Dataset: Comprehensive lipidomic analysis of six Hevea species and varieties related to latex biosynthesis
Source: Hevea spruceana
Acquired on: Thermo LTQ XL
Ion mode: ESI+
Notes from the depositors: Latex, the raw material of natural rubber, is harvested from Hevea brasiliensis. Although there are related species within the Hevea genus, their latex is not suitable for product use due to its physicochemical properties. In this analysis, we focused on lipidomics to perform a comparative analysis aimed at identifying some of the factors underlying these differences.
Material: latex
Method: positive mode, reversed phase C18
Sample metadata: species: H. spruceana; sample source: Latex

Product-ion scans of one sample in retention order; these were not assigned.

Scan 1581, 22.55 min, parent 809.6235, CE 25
[169.8652,8%]
[213.0537,25%]
[214.0570,10%]
[533.5873,8%]
[562.1454,8%]
[569.4714,8%]
[655.5381,8%]
[790.2076,26%]
[791.1956,10%]
[809.6211,100%]

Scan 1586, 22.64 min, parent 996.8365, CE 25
[118.9829,93%]
[136.8771,83%]
[189.8857,100%]
[289.2371,83%]
[290.0735,90%]
[403.3466,81%]
[699.3334,76%]
[739.8511,85%]

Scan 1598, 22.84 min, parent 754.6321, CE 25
[103.8917,23%]
[125.0856,20%]
[178.7962,27%]
[205.9630,23%]
[381.1257,28%]
[503.3603,25%]
[556.4785,23%]
[754.6332,100%]

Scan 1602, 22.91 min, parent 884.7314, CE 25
[107.1208,17%]
[121.0277,86%]
[213.0539,100%]
[225.8044,18%]
[230.8544,17%]
[236.9500,20%]
[239.9455,19%]
[322.0883,17%]
[606.6104,19%]
[697.1730,34%]

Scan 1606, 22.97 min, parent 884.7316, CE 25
[121.0278,100%]
[127.0565,17%]
[146.1592,19%]
[165.1244,18%]
[188.9570,17%]
[213.0539,85%]
[397.3781,20%]
[544.6746,21%]
[596.5013,20%]
[624.3777,17%]

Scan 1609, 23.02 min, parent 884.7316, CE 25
[121.0278,100%]
[213.0535,92%]
[405.0412,21%]
[489.4885,21%]
[517.1466,23%]
[542.0464,22%]
[581.3979,22%]
[697.1802,35%]
[826.1295,24%]
[866.7339,21%]

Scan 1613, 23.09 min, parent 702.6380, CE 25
[122.9502,81%]
[176.1982,71%]
[176.2038,69%]
[327.3948,82%]
[336.8611,92%]
[472.4702,81%]
[486.4517,80%]
[553.9074,100%]
[563.4503,79%]

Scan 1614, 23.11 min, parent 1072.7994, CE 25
[147.0125,57%]
[263.2383,67%]
[337.2721,100%]
[428.3259,51%]
[477.4047,49%]
[593.2599,51%]
[640.0211,60%]
[716.1075,62%]
[718.7467,59%]
[996.1670,57%]

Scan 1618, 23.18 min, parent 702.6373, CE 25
[100.9235,26%]
[103.1395,26%]
[259.1365,28%]
[287.3206,26%]
[381.9051,30%]
[493.0573,26%]
[591.6543,30%]
[603.3511,26%]
[633.0416,27%]
[682.6555,100%]

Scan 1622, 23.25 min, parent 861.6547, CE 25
[201.9092,5%]
[324.8100,5%]
[335.3621,5%]
[379.7133,5%]
[389.6945,6%]
[445.4354,6%]
[555.2305,5%]
[560.7939,5%]
[748.8508,6%]
[861.6553,100%]

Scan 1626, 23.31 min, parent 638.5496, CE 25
[109.8642,58%]
[172.9291,75%]
[237.1602,72%]
[301.3665,74%]
[436.7252,70%]
[449.0642,68%]
[514.7873,79%]
[543.8431,75%]
[621.1494,100%]
[632.8272,69%]

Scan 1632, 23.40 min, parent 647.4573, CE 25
[147.1166,1%]
[347.1762,2%]
[385.2262,1%]
[441.2906,4%]
[442.2953,1%]
[591.3940,1%]
[592.3967,1%]
[647.4574,100%]
